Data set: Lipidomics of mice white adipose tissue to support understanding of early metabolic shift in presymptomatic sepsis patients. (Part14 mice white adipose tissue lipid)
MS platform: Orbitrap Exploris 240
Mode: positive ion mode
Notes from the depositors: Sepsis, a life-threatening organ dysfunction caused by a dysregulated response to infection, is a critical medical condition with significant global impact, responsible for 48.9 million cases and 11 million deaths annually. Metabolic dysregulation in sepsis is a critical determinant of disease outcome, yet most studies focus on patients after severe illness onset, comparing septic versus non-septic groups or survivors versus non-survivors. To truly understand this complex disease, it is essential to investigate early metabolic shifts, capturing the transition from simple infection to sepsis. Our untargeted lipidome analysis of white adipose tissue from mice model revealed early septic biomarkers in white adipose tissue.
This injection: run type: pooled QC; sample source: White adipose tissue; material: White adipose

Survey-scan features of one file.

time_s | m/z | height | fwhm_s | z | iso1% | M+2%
793 | 445.120 | 6.2e6 | 4 | - | - | -
793 | 268.082 | 4.6e6 | 4 | - | - | -
793 | 308.026 | 3.8e6 | 5 | - | - | -
793 | 268.581 | 3.4e6 | 5 | - | - | -
793 | 268.830 | 3.0e6 | 4 | - | - | -
793 | 341.018 | 3.0e6 | 5 | - | - | -
793 | 268.072 | 2.6e6 | 5 | - | - | -
793 | 223.064 | 2.6e6 | 6 | - | - | -
793 | 227.450 | 2.6e6 | 5 | - | - | -
793 | 268.823 | 2.1e6 | 4 | - | - | -
793 | 1099.321 | 7.8e6 | 5 | - | - | -
793 | 268.572 | 2.9e6 | 5 | - | - | -
793 | 415.037 | 2.4e6 | 5 | - | - | -
794 | 1081.310 | 7.5e6 | 5 | 1 | 35 | -
795 | 337.274 | 8.1e6 | 3 | - | - | -
795 | 814.633 | 3.5e6 | 14 | - | - | -
795 | 877.304 | 3.5e6 | 3 | 1 | 55 | -
795 | 876.303 | 3.1e6 | 3 | - | - | -
795 | 1149.308 | 2.6e6 | 4 | 1 | 88 | 44
795 | 878.160 | 2.6e6 | 3 | - | - | -
795 | 779.241 | 2.0e6 | 7 | - | - | -
796 | 339.289 | 6.7e6 | 4 | 1 | 33 | -
796 | 624.237 | 5.4e6 | 3 | 1 | 50 | -
796 | 662.572 | 3.5e6 | 3 | - | - | -
796 | 1088.325 | 2.2e6 | 3 | - | - | -
796 | 703.482 | 2.1e6 | 3 | - | - | -
796 | 1087.322 | 2.0e6 | 8 | - | - | -
796 | 664.457 | 1.9e6 | 21 | - | - | -
796 | 890.317 | 1.9e6 | 3 | - | - | -
796 | 834.257 | 6.8e6 | 4 | 1 | 76 | 62
796 | 1104.172 | 3.0e6 | 3 | 1 | 104 | 96
796 | 680.481 | 2.4e6 | 22 | - | - | -
796 | 1010.325 | 2.2e6 | 3 | - | - | -
796 | 991.237 | 1.9e6 | 7 | - | - | -
796 | 692.619 | 1.7e6 | 3 | - | - | -
796 | 1012.328 | 1.4e6 | 3 | - | - | -
796 | 785.579 | 1.4e6 | 7 | - | - | -
796 | 818.278 | 1.4e6 | 5 | - | - | -
797 | 1049.204 | 5.7e6 | 5 | 1 | 34 | -
797 | 1160.232 | 2.6e6 | 3 | 1 | 113 | -
797 | 766.236 | 1.4e6 | 6 | 3 | 86 | -
797 | 1180.190 | 1.1e6 | 8 | - | - | -
797 | 810.599 | 9.7e5 | 11 | - | - | -
798 | 799.667 | 2.6e6 | 5 | 1 | 54 | -
798 | 952.263 | 2.5e6 | 4 | 1 | 84 | 95
798 | 1237.263 | 1.8e6 | 14 | - | - | -
798 | 802.248 | 1.5e6 | 3 | 1 | 74 | -
798 | 1352.405 | 1.3e6 | 4 | 1 | 115 | -
798 | 704.213 | 1.0e6 | 19 | - | - | -
798 | 1029.176 | 9.8e5 | 3 | - | - | -
798 | 823.606 | 6.5e5 | 3 | - | - | -
798 | 1296.343 | 7.8e6 | 5 | - | - | -
798 | 632.525 | 5.8e6 | 4 | 1 | 48 | -
798 | 388.394 | 2.8e6 | 31 | - | - | -
798 | 798.589 | 1.3e6 | 5 | - | - | -
798 | 1280.385 | 8.6e5 | 3 | - | - | -
798 | 823.479 | 7.8e5 | 5 | - | - | -
799 | 1012.267 | 6.6e6 | 8 | 1 | 98 | 87
799 | 1222.325 | 5.5e6 | 4 | 1 | 114 | -
799 | 1026.282 | 4.6e6 | 8 | 1 | 96 | 84
799 | 773.654 | 3.4e6 | 5 | 1 | 57 | -
799 | 637.485 | 1.8e6 | 5 | - | - | -
799 | 811.600 | 1.6e6 | 7 | - | - | -
799 | 757.226 | 1.5e6 | 4 | - | - | -
799 | 761.561 | 1.4e6 | 5 | - | - | -
799 | 1017.264 | 1.1e6 | 3 | - | - | -
799 | 788.577 | 9.6e5 | 5 | - | - | -
799 | 823.228 | 8.2e5 | 3 | - | - | -
799 | 653.455 | 7.5e5 | 3 | - | - | -
799 | 1122.221 | 7.3e5 | 5 | - | - | -
799 | 762.785 | 7.0e5 | 3 | - | - | -
799 | 463.131 | 6.9e5 | 15 | - | - | -
800 | 850.626 | 1.3e6 | 4 | - | - | -
800 | 775.909 | 1.1e6 | 5 | - | - | -
800 | 795.590 | 1.0e6 | 3 | - | - | -
800 | 813.685 | 9.9e5 | 5 | - | - | -
800 | 723.532 | 9.1e5 | 4 | - | - | -
800 | 796.586 | 8.8e5 | 6 | - | - | -
800 | 1181.190 | 7.9e5 | 4 | - | - | -
800 | 801.590 | 7.1e5 | 5 | - | - | -
800 | 1043.228 | 7.0e5 | 5 | - | - | -
800 | 536.613 | 6.7e6 | 4 | 1 | 41 | -
800 | 642.546 | 2.4e6 | 4 | - | - | -
800 | 596.525 | 2.3e6 | 5 | 1 | 37 | -
800 | 1236.261 | 1.6e6 | 14 | - | - | -
800 | 1179.195 | 1.3e6 | 7 | - | - | -
800 | 1235.252 | 9.6e5 | 6 | - | - | -
801 | 601.480 | 1.1e6 | 3 | - | - | -
801 | 817.936 | 1.0e6 | 4 | - | - | -
801 | 804.929 | 8.6e5 | 3 | - | - | -
801 | 1178.193 | 8.6e5 | 12 | - | - | -
802 | 982.258 | 2.7e6 | 4 | 1 | 94 | -
802 | 1311.251 | 1.8e6 | 14 | 1 | 117 | 77
802 | 667.528 | 1.5e6 | 4 | - | - | -
802 | 627.496 | 1.1e6 | 5 | - | - | -
802 | 777.575 | 8.6e5 | 6 | - | - | -
802 | 819.604 | 7.6e5 | 5 | - | - | -
802 | 817.480 | 5.8e5 | 4 | - | - | -
802 | 777.233 | 1.5e6 | 11 | - | - | -
802 | 652.552 | 8.9e5 | 3 | - | - | -
